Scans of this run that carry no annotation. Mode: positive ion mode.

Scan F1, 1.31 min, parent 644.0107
325.2024 Th, 100
326.2056 Th, 31
327.2191 Th, 73
328.2221 Th, 11
329.2286 Th, 4
337.1589 Th, 3
339.1813 Th, 54
340.1812 Th, 7
341.1600 Th, 12
341.1987 Th, 63
342.1649 Th, 3
342.2004 Th, 15
343.2171 Th, 9
644.0081 Th, 9

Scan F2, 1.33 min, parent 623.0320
289.9316 Th, 6
325.2038 Th, 4
331.9431 Th, 9
333.9402 Th, 5
351.9509 Th, 7
373.9576 Th, 4
393.9645 Th, 17
413.9706 Th, 11
415.9659 Th, 11
455.9843 Th, 15
457.9807 Th, 6
475.9903 Th, 20
477.9852 Th, 35
478.9822 Th, 4
540.0047 Th, 81
541.0068 Th, 8
558.0154 Th, 28
623.0322 Th, 100

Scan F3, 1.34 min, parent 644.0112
325.2029 Th, 100
326.2075 Th, 22
327.1805 Th, 4
327.2187 Th, 71
328.2222 Th, 11
339.1828 Th, 53
340.1873 Th, 10
341.1647 Th, 18
341.1976 Th, 56
342.2032 Th, 9
343.2155 Th, 8
344.2154 Th, 4
644.0144 Th, 14

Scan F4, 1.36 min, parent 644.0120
325.2034 Th, 100
326.2059 Th, 26
327.2181 Th, 71
328.2228 Th, 19
329.2308 Th, 5
339.1833 Th, 59
340.1864 Th, 14
341.1656 Th, 21
341.1990 Th, 48
342.1995 Th, 12
343.2177 Th, 8
602.0332 Th, 4
622.0230 Th, 3
644.0126 Th, 16

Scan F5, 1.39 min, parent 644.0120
325.2035 Th, 100
326.2054 Th, 17
327.2188 Th, 69
328.2193 Th, 18
329.2316 Th, 3
337.1723 Th, 6
339.1834 Th, 49
340.1862 Th, 12
341.1992 Th, 70
342.2019 Th, 12
343.2141 Th, 7
357.1991 Th, 3
644.0073 Th, 17

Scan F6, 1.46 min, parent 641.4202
323.1338 Th, 4
323.1887 Th, 5
325.2027 Th, 100
326.2057 Th, 20
327.2187 Th, 47
328.2251 Th, 9
337.1653 Th, 5
339.1827 Th, 50
340.1846 Th, 10
341.1993 Th, 33
342.2030 Th, 6
357.1934 Th, 3

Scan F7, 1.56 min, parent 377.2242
105.0386 Th, 24
119.0561 Th, 41
121.0714 Th, 30
131.0588 Th, 26
145.0753 Th, 64
147.0909 Th, 25
155.0624 Th, 24
157.0788 Th, 40
159.0928 Th, 64
161.1081 Th, 30
163.0881 Th, 26
169.0799 Th, 24
171.0951 Th, 42
173.1100 Th, 31
175.0910 Th, 36
187.0910 Th, 29
197.1132 Th, 100
215.1246 Th, 63

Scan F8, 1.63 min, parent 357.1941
105.0403 Th, 9
107.0553 Th, 6
133.0742 Th, 8
143.0598 Th, 14
145.0750 Th, 9
155.0607 Th, 5
159.0943 Th, 10
161.0700 Th, 6
197.1113 Th, 10
253.1801 Th, 5
327.1781 Th, 6
337.1705 Th, 5
339.1862 Th, 33
340.1839 Th, 7
341.1942 Th, 6
355.1790 Th, 46
355.2141 Th, 29
357.1948 Th, 100

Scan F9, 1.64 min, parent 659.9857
325.1998 Th, 14
326.2086 Th, 4
327.2192 Th, 10
339.1825 Th, 22
340.1888 Th, 6
341.1626 Th, 13
341.1994 Th, 45
342.1975 Th, 12
343.2133 Th, 10
353.1947 Th, 3
355.1788 Th, 63
355.2129 Th, 15
356.1841 Th, 18
356.2195 Th, 3
357.1950 Th, 100
358.1967 Th, 23
359.2055 Th, 5
361.2260 Th, 6

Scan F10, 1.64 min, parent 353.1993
109.0343 Th, 16
119.0540 Th, 20
131.0584 Th, 30
149.0726 Th, 21
192.8873 Th, 26
214.8974 Th, 20
229.9013 Th, 19
311.1834 Th, 17
337.1696 Th, 28
353.1960 Th, 100

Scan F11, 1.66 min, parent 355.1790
129.0376 Th, 4
133.0752 Th, 5
145.0733 Th, 5
157.0751 Th, 4
161.0737 Th, 4
162.9810 Th, 4
197.1111 Th, 4
198.1206 Th, 4
214.8957 Th, 5
234.9380 Th, 4
295.1804 Th, 4
297.1329 Th, 5
312.9019 Th, 3
337.1689 Th, 10
339.1843 Th, 19
353.1661 Th, 6
353.1964 Th, 16
355.1782 Th, 100

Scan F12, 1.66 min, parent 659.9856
325.2027 Th, 24
326.2060 Th, 5
327.2187 Th, 18
328.2246 Th, 6
337.1676 Th, 6
339.1819 Th, 38
340.1862 Th, 9
341.1993 Th, 87
342.2030 Th, 21
343.2125 Th, 11
353.2000 Th, 12
355.1781 Th, 99
355.2147 Th, 36
356.1802 Th, 26
357.1946 Th, 100
358.1983 Th, 20
359.2062 Th, 13
361.2235 Th, 6

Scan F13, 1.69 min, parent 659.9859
325.2007 Th, 20
326.2164 Th, 3
327.2187 Th, 11
328.2202 Th, 4
337.1685 Th, 10
339.1834 Th, 52
340.1844 Th, 8
341.1605 Th, 5
341.1982 Th, 46
342.2027 Th, 14
343.2125 Th, 14
353.1996 Th, 9
355.1805 Th, 72
356.1833 Th, 18
357.1943 Th, 100
358.1969 Th, 22
359.2106 Th, 11
361.2231 Th, 5

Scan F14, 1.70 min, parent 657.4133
325.2054 Th, 17
326.2083 Th, 5
327.2177 Th, 11
337.1662 Th, 7
339.1843 Th, 74
340.1881 Th, 12
341.1974 Th, 70
342.2025 Th, 12
343.2132 Th, 13
353.1641 Th, 4
353.1992 Th, 13
355.1792 Th, 65
355.2128 Th, 25
356.1833 Th, 14
356.2166 Th, 9
357.1942 Th, 100
358.1997 Th, 10
359.2120 Th, 5

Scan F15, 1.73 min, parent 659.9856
325.2042 Th, 27
326.2078 Th, 12
327.2166 Th, 13
339.1823 Th, 48
340.1875 Th, 12
341.1638 Th, 9
341.1991 Th, 52
342.2024 Th, 20
343.2091 Th, 9
344.2190 Th, 6
353.1963 Th, 11
355.1790 Th, 46
355.2164 Th, 18
356.1855 Th, 7
356.2144 Th, 5
357.1958 Th, 100
358.1983 Th, 28
359.2101 Th, 6

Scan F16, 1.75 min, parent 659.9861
325.2052 Th, 16
326.2049 Th, 7
327.2176 Th, 14
339.1830 Th, 54
340.1864 Th, 15
341.2001 Th, 67
342.2049 Th, 18
343.2159 Th, 18
353.2018 Th, 5
355.1782 Th, 46
355.2145 Th, 14
356.1837 Th, 12
356.2186 Th, 8
357.1957 Th, 100
358.1986 Th, 15
359.2059 Th, 6
361.2246 Th, 5

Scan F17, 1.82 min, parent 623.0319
289.9295 Th, 6
331.9431 Th, 10
351.9510 Th, 6
393.9630 Th, 19
395.9606 Th, 4
413.9703 Th, 14
415.9664 Th, 13
455.9837 Th, 17
457.9775 Th, 6
475.9890 Th, 24
477.9861 Th, 33
478.9866 Th, 5
540.0032 Th, 87
541.0051 Th, 9
558.0150 Th, 30
623.0319 Th, 100

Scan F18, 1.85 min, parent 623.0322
289.9301 Th, 6
290.9154 Th, 4
331.9439 Th, 9
333.9407 Th, 4
351.9511 Th, 6
353.9450 Th, 4
393.9633 Th, 20
395.9584 Th, 4
413.9706 Th, 11
415.9661 Th, 11
455.9840 Th, 15
457.9793 Th, 7
475.9896 Th, 18
477.9856 Th, 32
540.0038 Th, 86
541.0043 Th, 9
558.0166 Th, 28
623.0316 Th, 100

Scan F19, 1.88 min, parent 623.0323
269.9235 Th, 3
289.9296 Th, 4
325.2028 Th, 4
331.9444 Th, 7
351.9515 Th, 7
393.9625 Th, 16
413.9700 Th, 10
415.9655 Th, 9
455.9823 Th, 13
457.9824 Th, 5
475.9897 Th, 16
477.9854 Th, 29
540.0039 Th, 76
541.0070 Th, 8
558.0139 Th, 25
623.0312 Th, 100

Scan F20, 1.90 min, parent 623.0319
269.9226 Th, 4
287.9347 Th, 4
289.9306 Th, 5
331.9441 Th, 9
351.9517 Th, 7
353.9462 Th, 4
393.9630 Th, 21
413.9695 Th, 12
415.9652 Th, 9
455.9826 Th, 15
457.9801 Th, 7
475.9882 Th, 17
477.9854 Th, 31
540.0038 Th, 82
541.0078 Th, 9
558.0143 Th, 28
623.0316 Th, 100

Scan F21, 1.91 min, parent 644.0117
325.2030 Th, 100
326.2075 Th, 27
327.2173 Th, 70
328.2240 Th, 21
339.1834 Th, 57
340.1873 Th, 11
341.1992 Th, 53
342.2024 Th, 13
343.2133 Th, 9
345.2331 Th, 4
357.1886 Th, 5
644.0068 Th, 18

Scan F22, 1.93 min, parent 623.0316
125.9627 Th, 4
289.9299 Th, 7
290.9138 Th, 4
325.2046 Th, 3
331.9437 Th, 7
351.9492 Th, 5
393.9628 Th, 19
413.9701 Th, 13
415.9655 Th, 11
455.9837 Th, 16
457.9778 Th, 5
475.9905 Th, 16
477.9855 Th, 34
478.9820 Th, 4
540.0042 Th, 83
541.0085 Th, 12
558.0150 Th, 25
623.0320 Th, 100

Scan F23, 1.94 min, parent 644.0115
325.2029 Th, 100
326.2099 Th, 30
327.2192 Th, 69
328.2214 Th, 23
329.2394 Th, 4
337.1741 Th, 3
339.1830 Th, 54
340.1863 Th, 11
341.1974 Th, 76
342.2024 Th, 12
343.2164 Th, 6
344.2233 Th, 3
345.2279 Th, 8
357.1944 Th, 6
644.0151 Th, 14

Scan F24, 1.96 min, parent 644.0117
325.2032 Th, 100
326.2063 Th, 24
327.2192 Th, 70
328.2234 Th, 21
329.2296 Th, 3
339.1834 Th, 49
340.1857 Th, 13
341.1999 Th, 60
342.2041 Th, 10
343.1773 Th, 3
343.2144 Th, 7
344.2171 Th, 3
357.1929 Th, 3
644.0109 Th, 17

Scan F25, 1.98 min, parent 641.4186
325.2031 Th, 100
326.2066 Th, 24
327.2190 Th, 57
328.2233 Th, 6
337.1713 Th, 5
339.1830 Th, 51
340.1884 Th, 13
341.1983 Th, 30
342.2039 Th, 6
387.1681 Th, 3

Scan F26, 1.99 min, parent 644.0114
325.2033 Th, 100
326.2065 Th, 26
327.2194 Th, 53
328.2212 Th, 18
329.2237 Th, 4
337.1668 Th, 4
339.1845 Th, 44
340.1873 Th, 13
341.1984 Th, 49
342.2003 Th, 15
343.2156 Th, 6
644.0127 Th, 12

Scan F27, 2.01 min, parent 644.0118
323.1900 Th, 4
325.2036 Th, 100
326.2066 Th, 25
327.2189 Th, 77
328.2211 Th, 10
329.2363 Th, 3
339.1834 Th, 44
340.1850 Th, 18
341.1984 Th, 58
342.2039 Th, 11
343.2118 Th, 7
345.2299 Th, 5
644.0112 Th, 14

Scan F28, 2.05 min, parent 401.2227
115.9296 Th, 1
197.0326 Th, 1
239.2237 Th, 1
312.0385 Th, 1
339.1826 Th, 8
340.1906 Th, 2
341.1992 Th, 21
342.2086 Th, 3
343.2038 Th, 1
361.2269 Th, 1
399.2112 Th, 7
401.2227 Th, 100

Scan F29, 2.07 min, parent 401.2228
105.0372 Th, 1
115.9306 Th, 1
119.0583 Th, 2
122.9835 Th, 1
133.0731 Th, 1
133.9417 Th, 2
135.0916 Th, 1
147.0929 Th, 1
214.9000 Th, 1
339.1834 Th, 14
340.1891 Th, 3
341.1982 Th, 22
342.2031 Th, 4
343.2148 Th, 2
357.1953 Th, 1
361.2232 Th, 2
399.2074 Th, 11
401.2227 Th, 100

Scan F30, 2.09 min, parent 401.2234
81.0349 Th, 2
82.9853 Th, 1
115.9296 Th, 3
131.0559 Th, 1
188.8981 Th, 1
211.0437 Th, 1
214.8977 Th, 1
216.9067 Th, 1
247.8911 Th, 1
300.9025 Th, 1
339.1812 Th, 13
340.1896 Th, 2
341.1995 Th, 19
342.2017 Th, 5
343.2136 Th, 3
367.1895 Th, 1
399.2061 Th, 35
401.2227 Th, 100

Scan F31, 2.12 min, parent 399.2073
115.9315 Th, 1
135.0935 Th, 1
157.0784 Th, 1
192.9971 Th, 1
198.1655 Th, 1
339.1829 Th, 20
340.1854 Th, 6
341.1962 Th, 3
342.2068 Th, 2
397.1969 Th, 1
399.2070 Th, 100

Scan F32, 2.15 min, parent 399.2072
339.1837 Th, 19
340.1876 Th, 4
341.1972 Th, 2
399.2069 Th, 100

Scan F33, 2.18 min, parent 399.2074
145.0747 Th, 1
339.1832 Th, 22
340.1862 Th, 4
341.1968 Th, 3
399.2072 Th, 100

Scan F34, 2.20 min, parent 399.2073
119.0542 Th, 1
121.0371 Th, 2
133.9418 Th, 1
135.0558 Th, 1
144.9641 Th, 1
217.1104 Th, 1
226.9557 Th, 1
234.8670 Th, 1
255.1141 Th, 1
337.1630 Th, 2
339.1832 Th, 28
340.1855 Th, 4
341.1993 Th, 5
357.1967 Th, 1
399.2075 Th, 100

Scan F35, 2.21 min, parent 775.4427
399.2077 Th, 100
400.2120 Th, 23
401.2220 Th, 17

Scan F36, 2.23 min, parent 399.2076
84.9244 Th, 2
115.9294 Th, 6
132.9075 Th, 2
133.0741 Th, 3
159.0955 Th, 2
187.0888 Th, 3
214.9030 Th, 3
281.1797 Th, 2
323.1807 Th, 3
339.1841 Th, 38
340.1890 Th, 3
341.1630 Th, 5
341.1994 Th, 17
342.2007 Th, 5
367.1432 Th, 3
384.2420 Th, 3
399.2076 Th, 100

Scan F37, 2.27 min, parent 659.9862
325.2031 Th, 56
326.2095 Th, 12
327.2188 Th, 42
337.1749 Th, 5
339.1854 Th, 59
340.1844 Th, 13
341.1998 Th, 100
342.2040 Th, 21
343.2132 Th, 19
345.1954 Th, 6
353.2014 Th, 9
355.1784 Th, 57
355.2154 Th, 35
356.1799 Th, 14
357.1939 Th, 54
358.2009 Th, 22
359.2115 Th, 13
361.2328 Th, 10

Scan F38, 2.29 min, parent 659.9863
325.2043 Th, 50
326.2082 Th, 21
327.2196 Th, 25
339.1838 Th, 40
340.1844 Th, 17
341.1995 Th, 100
342.2016 Th, 14
343.2174 Th, 11
345.2247 Th, 8
353.1979 Th, 13
354.2083 Th, 6
355.1794 Th, 44
355.2206 Th, 23
356.1830 Th, 10
356.2150 Th, 8
357.1931 Th, 68
358.1955 Th, 15
359.2076 Th, 17

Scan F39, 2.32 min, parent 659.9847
325.2030 Th, 48
326.2063 Th, 10
327.2185 Th, 23
339.1850 Th, 61
340.1865 Th, 23
341.1983 Th, 100
342.2016 Th, 27
343.2153 Th, 33
345.1563 Th, 12
345.2265 Th, 11
353.2021 Th, 22
355.1791 Th, 70
355.2123 Th, 31
356.1807 Th, 28
357.1912 Th, 64
358.2031 Th, 10
359.2070 Th, 18
361.2222 Th, 13

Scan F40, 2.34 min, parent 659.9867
325.2055 Th, 38
327.2169 Th, 26
339.1819 Th, 63
340.1892 Th, 18
341.1989 Th, 100
342.2010 Th, 27
343.1825 Th, 10
343.2138 Th, 24
345.1570 Th, 15
353.2007 Th, 17
355.1759 Th, 46
355.2154 Th, 35
356.1880 Th, 7
356.2170 Th, 13
357.1956 Th, 32
358.1953 Th, 13
359.2142 Th, 10
361.2252 Th, 11

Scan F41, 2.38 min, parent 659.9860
325.2025 Th, 76
326.2089 Th, 9
327.2184 Th, 24
339.1812 Th, 65
340.1878 Th, 26
341.1982 Th, 100
342.2034 Th, 42
343.2148 Th, 23
345.1554 Th, 10
353.2010 Th, 12
355.1779 Th, 57
355.2146 Th, 23
356.1818 Th, 7
356.2214 Th, 16
357.1955 Th, 61
358.1984 Th, 19
359.2101 Th, 29
361.2269 Th, 14

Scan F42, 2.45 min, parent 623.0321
289.9297 Th, 7
290.9140 Th, 5
291.9260 Th, 5
331.9448 Th, 12
351.9512 Th, 7
373.9573 Th, 4
393.9636 Th, 18
395.9589 Th, 5
413.9702 Th, 15
415.9656 Th, 14
455.9829 Th, 17
475.9897 Th, 20
477.9848 Th, 34
478.9835 Th, 4
540.0040 Th, 90
541.0055 Th, 10
558.0168 Th, 25
623.0322 Th, 100

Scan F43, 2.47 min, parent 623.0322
269.9235 Th, 4
289.9312 Th, 7
290.9147 Th, 4
329.9497 Th, 5
331.9441 Th, 11
351.9515 Th, 8
353.9472 Th, 5
393.9635 Th, 20
413.9712 Th, 14
415.9657 Th, 14
455.9817 Th, 18
457.9807 Th, 5
475.9902 Th, 19
477.9852 Th, 35
540.0038 Th, 94
541.0076 Th, 10
558.0155 Th, 31
623.0316 Th, 100

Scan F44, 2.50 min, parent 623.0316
289.9306 Th, 6
290.9173 Th, 4
291.9265 Th, 4
329.9475 Th, 4
331.9438 Th, 8
351.9515 Th, 8
393.9641 Th, 17
413.9710 Th, 12
415.9676 Th, 10
455.9825 Th, 15
457.9811 Th, 5
475.9898 Th, 17
477.9866 Th, 32
478.9811 Th, 4
540.0042 Th, 88
541.0057 Th, 9
558.0173 Th, 28
623.0323 Th, 100

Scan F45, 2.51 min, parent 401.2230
115.9306 Th, 1
117.0411 Th, 1
119.0572 Th, 1
121.0720 Th, 1
133.9445 Th, 1
159.0114 Th, 1
163.0518 Th, 1
220.8481 Th, 1
289.0900 Th, 1
339.1862 Th, 4
340.1906 Th, 2
341.1981 Th, 25
342.2012 Th, 5
343.2060 Th, 2
355.9434 Th, 1
361.2249 Th, 1
399.2092 Th, 5
401.2227 Th, 100

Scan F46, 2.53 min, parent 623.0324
287.9340 Th, 4
289.9316 Th, 6
290.9146 Th, 4
291.9265 Th, 4
331.9442 Th, 11
351.9507 Th, 5
393.9629 Th, 18
413.9706 Th, 11
415.9668 Th, 11
455.9825 Th, 16
457.9803 Th, 5
475.9896 Th, 18
477.9863 Th, 30
478.9843 Th, 5
540.0049 Th, 83
541.0066 Th, 8
558.0156 Th, 26
623.0319 Th, 100

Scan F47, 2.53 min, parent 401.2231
95.0523 Th, 1
133.9409 Th, 1
143.0542 Th, 1
146.0796 Th, 1
197.0552 Th, 1
276.9010 Th, 1
309.9444 Th, 1
339.1429 Th, 1
339.1837 Th, 8
340.1877 Th, 1
341.1982 Th, 21
342.2061 Th, 4
343.2167 Th, 1
355.1384 Th, 1
357.1935 Th, 1
399.2076 Th, 7
401.2232 Th, 100

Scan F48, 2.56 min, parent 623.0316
289.9298 Th, 5
331.9442 Th, 10
351.9512 Th, 8
353.9474 Th, 4
393.9634 Th, 17
413.9706 Th, 10
415.9662 Th, 12
455.9839 Th, 17
457.9809 Th, 5
475.9907 Th, 19
477.9863 Th, 32
540.0042 Th, 89
541.0086 Th, 11
558.0144 Th, 27
623.0318 Th, 100

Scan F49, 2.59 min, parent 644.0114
288.9063 Th, 3
305.1594 Th, 3
323.1922 Th, 3
324.1664 Th, 4
325.2032 Th, 100
326.2072 Th, 25
327.2178 Th, 51
328.2221 Th, 21
329.2324 Th, 4
337.1682 Th, 5
339.1845 Th, 51
340.1884 Th, 13
341.1978 Th, 40
342.1971 Th, 13
343.2148 Th, 10
355.1767 Th, 5
644.0076 Th, 17

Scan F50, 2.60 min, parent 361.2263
93.0372 Th, 12
105.0403 Th, 9
119.0567 Th, 16
131.0574 Th, 10
133.0751 Th, 16
135.0891 Th, 11
143.0591 Th, 16
145.0754 Th, 12
147.0910 Th, 13
157.0786 Th, 13
159.0908 Th, 14
169.0757 Th, 9
171.0935 Th, 13
177.0668 Th, 9
179.0659 Th, 10
211.1288 Th, 9
359.2089 Th, 26
361.2258 Th, 100

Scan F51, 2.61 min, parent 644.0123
323.1924 Th, 3
325.2037 Th, 100
326.2066 Th, 28
327.2197 Th, 66
328.2212 Th, 17
329.1268 Th, 3
339.1830 Th, 56
340.1838 Th, 14
341.1589 Th, 5
341.1998 Th, 58
342.2013 Th, 12
343.1765 Th, 3
343.2162 Th, 14
344.2199 Th, 5
345.2339 Th, 3
361.2229 Th, 4
644.0134 Th, 13

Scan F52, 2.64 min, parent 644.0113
325.2019 Th, 100
326.2080 Th, 16
327.2198 Th, 38
328.2235 Th, 16
329.2248 Th, 3
339.1831 Th, 42
340.1844 Th, 6
341.1996 Th, 39
342.2006 Th, 7
343.2186 Th, 9
345.2277 Th, 4
346.2380 Th, 3
357.1884 Th, 5
644.0085 Th, 10

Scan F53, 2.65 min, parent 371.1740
145.0367 Th, 8
145.0757 Th, 7
147.0987 Th, 5
163.0519 Th, 8
165.0704 Th, 6
187.1275 Th, 6
192.1571 Th, 6
271.1164 Th, 6
311.9351 Th, 6
327.1799 Th, 11
328.1856 Th, 6
337.1733 Th, 8
353.1664 Th, 8
355.1788 Th, 12
369.1556 Th, 8
369.1980 Th, 13
369.3173 Th, 10
371.1758 Th, 100

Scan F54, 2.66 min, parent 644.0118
311.1337 Th, 4
323.1859 Th, 6
325.2030 Th, 100
326.2066 Th, 28
327.1790 Th, 5
327.2190 Th, 71
328.2225 Th, 15
331.1796 Th, 4
337.1683 Th, 4
339.1832 Th, 44
340.1850 Th, 10
341.1985 Th, 52
342.2043 Th, 13
343.2148 Th, 14
345.2309 Th, 14
357.1935 Th, 5
399.2079 Th, 4
644.0143 Th, 13

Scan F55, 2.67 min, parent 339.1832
79.0188 Th, 11
84.9248 Th, 11
95.0163 Th, 9
98.9554 Th, 8
107.0554 Th, 18
119.0613 Th, 10
143.0616 Th, 14
151.0862 Th, 10
159.0953 Th, 18
162.9786 Th, 8
173.0755 Th, 9
173.1098 Th, 8
183.0964 Th, 9
214.9385 Th, 8
233.1402 Th, 8
252.9703 Th, 9
337.1960 Th, 11
339.1859 Th, 100

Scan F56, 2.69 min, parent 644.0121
323.1896 Th, 5
325.2036 Th, 100
326.2069 Th, 22
327.2202 Th, 59
328.2243 Th, 6
329.2323 Th, 6
337.1677 Th, 4
339.1837 Th, 56
340.1857 Th, 8
341.1595 Th, 5
341.1992 Th, 61
342.2030 Th, 12
343.2151 Th, 12
345.2331 Th, 12
355.1818 Th, 3
644.0155 Th, 16

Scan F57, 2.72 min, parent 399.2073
81.0353 Th, 1
93.0347 Th, 1
121.0365 Th, 1
128.0326 Th, 1
145.0814 Th, 1
147.0554 Th, 1
155.0634 Th, 1
159.0572 Th, 1
159.0966 Th, 1
183.0962 Th, 1
303.1431 Th, 3
337.1612 Th, 1
339.1823 Th, 13
340.1866 Th, 2
341.1968 Th, 3
357.1912 Th, 1
397.1950 Th, 1
399.2070 Th, 100

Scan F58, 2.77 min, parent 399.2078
93.0382 Th, 1
105.0391 Th, 2
115.9300 Th, 1
143.0629 Th, 1
145.0770 Th, 1
151.0826 Th, 1
159.0536 Th, 1
169.0774 Th, 1
197.0760 Th, 1
278.9503 Th, 1
303.1448 Th, 3
339.1837 Th, 19
340.1902 Th, 2
341.1954 Th, 3
342.2077 Th, 1
355.9432 Th, 1
397.1878 Th, 1
399.2077 Th, 100

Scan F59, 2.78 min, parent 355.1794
105.0408 Th, 6
119.0580 Th, 5
121.0378 Th, 5
143.0116 Th, 6
145.0778 Th, 6
147.0553 Th, 5
157.0768 Th, 5
171.0929 Th, 5
199.1250 Th, 5
250.9306 Th, 5
251.1713 Th, 4
337.1649 Th, 19
339.1823 Th, 14
353.1650 Th, 8
353.1955 Th, 21
355.1776 Th, 100

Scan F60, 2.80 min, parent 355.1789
98.9550 Th, 3
133.0753 Th, 3
153.0275 Th, 4
157.0785 Th, 4
195.0992 Th, 5
269.1844 Th, 3
297.1762 Th, 4
303.1394 Th, 3
313.1987 Th, 3
337.1672 Th, 16
338.1672 Th, 5
339.1833 Th, 9
353.1989 Th, 11
355.1795 Th, 100

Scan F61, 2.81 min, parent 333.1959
105.0395 Th, 27
107.0545 Th, 28
119.0565 Th, 18
121.0353 Th, 18
123.0519 Th, 29
133.0735 Th, 16
135.0536 Th, 100
136.0584 Th, 14
143.0591 Th, 22
145.0750 Th, 27
147.0917 Th, 23
149.0705 Th, 22
157.0768 Th, 23
159.0928 Th, 18
169.0774 Th, 16
185.1107 Th, 16
197.1128 Th, 15
333.1958 Th, 49

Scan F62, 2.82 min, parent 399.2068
115.9298 Th, 5
123.0506 Th, 8
126.0670 Th, 4
131.0623 Th, 5
145.0735 Th, 5
183.0978 Th, 4
189.1094 Th, 5
266.0476 Th, 4
319.0891 Th, 4
339.1822 Th, 45
340.1834 Th, 12
341.1974 Th, 22
355.1804 Th, 6
357.1951 Th, 8
359.2035 Th, 4
397.1886 Th, 5
399.2088 Th, 100

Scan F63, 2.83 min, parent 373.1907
105.0456 Th, 7
117.0417 Th, 14
131.0580 Th, 7
135.0553 Th, 10
147.0559 Th, 8
161.0709 Th, 7
163.0535 Th, 6
173.1094 Th, 7
247.9185 Th, 8
295.1081 Th, 7
301.1294 Th, 9
313.1292 Th, 18
329.1967 Th, 10
341.1610 Th, 7
353.1665 Th, 7
355.1790 Th, 28
371.1735 Th, 42
373.1912 Th, 100

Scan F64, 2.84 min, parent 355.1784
95.0528 Th, 10
105.0375 Th, 7
119.0564 Th, 6
121.0703 Th, 6
131.0605 Th, 9
143.0593 Th, 12
159.0926 Th, 7
161.1134 Th, 11
171.0962 Th, 7
175.1317 Th, 7
189.0686 Th, 6
242.1495 Th, 6
313.1931 Th, 7
337.1691 Th, 23
338.1641 Th, 6
339.1815 Th, 12
353.2003 Th, 21
355.1776 Th, 100

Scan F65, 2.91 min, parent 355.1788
105.0415 Th, 11
121.0759 Th, 6
123.0879 Th, 8
128.0349 Th, 6
133.0723 Th, 7
145.0754 Th, 7
159.0937 Th, 7
165.0531 Th, 5
169.0807 Th, 7
181.0814 Th, 6
183.0998 Th, 10
201.1107 Th, 5
223.0993 Th, 7
239.1280 Th, 6
337.1697 Th, 23
339.1821 Th, 31
353.2008 Th, 12
355.1778 Th, 100

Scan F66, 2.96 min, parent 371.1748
58.9250 Th, 15
105.0384 Th, 20
157.0776 Th, 29
163.0498 Th, 19
185.0735 Th, 17
188.8957 Th, 29
192.9188 Th, 15
224.9252 Th, 16
295.1172 Th, 28
296.1221 Th, 19
313.1646 Th, 17
328.2218 Th, 20
339.1414 Th, 56
339.1830 Th, 37
340.1509 Th, 15
355.1736 Th, 18
369.1920 Th, 55
371.1782 Th, 100

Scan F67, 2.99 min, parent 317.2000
91.0206 Th, 60
93.0373 Th, 69
105.0396 Th, 100
107.0542 Th, 81
119.0571 Th, 88
121.0733 Th, 52
131.0579 Th, 79
133.0750 Th, 97
135.0549 Th, 53
143.0595 Th, 53
145.0767 Th, 78
157.0779 Th, 82
159.0932 Th, 64
161.0730 Th, 69
171.0956 Th, 49
173.1099 Th, 68
183.0940 Th, 40
197.1131 Th, 41

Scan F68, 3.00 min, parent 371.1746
98.9440 Th, 8
109.0706 Th, 13
119.0565 Th, 9
131.0580 Th, 7
143.0576 Th, 7
147.0554 Th, 7
147.0906 Th, 7
153.0703 Th, 8
165.0706 Th, 9
198.1214 Th, 8
213.1469 Th, 8
276.9722 Th, 10
331.9376 Th, 8
339.1852 Th, 19
353.1625 Th, 14
369.1577 Th, 8
369.1934 Th, 17
371.1731 Th, 100

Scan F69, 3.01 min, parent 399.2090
93.0371 Th, 5
135.0897 Th, 6
148.9851 Th, 8
202.0799 Th, 7
214.8970 Th, 5
223.1281 Th, 5
245.0753 Th, 6
258.9300 Th, 9
337.1664 Th, 12
339.1842 Th, 38
340.1850 Th, 23
341.1621 Th, 30
341.1987 Th, 30
357.1679 Th, 6
357.1958 Th, 13
369.1974 Th, 12
397.1929 Th, 23
399.2068 Th, 100

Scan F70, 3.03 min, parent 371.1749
166.9165 Th, 3
171.0939 Th, 4
175.0923 Th, 4
188.8998 Th, 4
205.0699 Th, 4
215.0860 Th, 4
311.1174 Th, 4
353.1635 Th, 7
353.9511 Th, 4
369.1555 Th, 11
369.1962 Th, 13
371.1730 Th, 100

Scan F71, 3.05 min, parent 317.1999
105.0388 Th, 95
107.0551 Th, 72
119.0570 Th, 88
121.0733 Th, 55
131.0585 Th, 87
133.0740 Th, 81
143.0591 Th, 75
145.0751 Th, 74
147.0918 Th, 56
155.0606 Th, 100
157.0772 Th, 69
159.0928 Th, 77
161.0734 Th, 67
169.0789 Th, 53
171.0943 Th, 73
173.1109 Th, 51
197.1112 Th, 73
211.1294 Th, 75

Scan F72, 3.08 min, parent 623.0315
289.9297 Th, 6
291.9250 Th, 4
331.9440 Th, 8
351.9510 Th, 8
353.9471 Th, 4
393.9634 Th, 16
413.9707 Th, 11
415.9651 Th, 10
455.9830 Th, 18
457.9778 Th, 6
475.9894 Th, 17
477.9859 Th, 32
478.9862 Th, 4
540.0037 Th, 91
541.0065 Th, 9
558.0146 Th, 30
623.0313 Th, 100

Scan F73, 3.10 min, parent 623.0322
289.9314 Th, 6
331.9440 Th, 9
351.9518 Th, 7
353.9452 Th, 5
373.9566 Th, 4
393.9644 Th, 18
413.9711 Th, 11
415.9668 Th, 14
455.9833 Th, 16
457.9759 Th, 5
475.9907 Th, 22
477.9849 Th, 32
478.9846 Th, 5
540.0039 Th, 80
541.0051 Th, 12
558.0165 Th, 28
623.0325 Th, 100

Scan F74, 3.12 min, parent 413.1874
135.0548 Th, 4
146.0798 Th, 5
149.0672 Th, 4
173.0766 Th, 6
218.8919 Th, 4
232.9116 Th, 5
330.9133 Th, 4
335.1540 Th, 5
337.1760 Th, 6
343.2233 Th, 4
345.2493 Th, 4
353.1622 Th, 100
354.1647 Th, 22
355.1760 Th, 21
355.2165 Th, 6
357.1919 Th, 4
411.2029 Th, 5
413.1866 Th, 84

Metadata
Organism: Sarcophyton glaucum
Instrument: maXis
Sample: method: C18 reverse phase, ESI positive, maXis; material: soft coral tissue, dried; genotype: clade F; extract: dichloromethane-methanol (1:1); latitude and longitude as deposited: 7.27 N, 134.53 E
Title: Sarcophyton coral samples from Palau
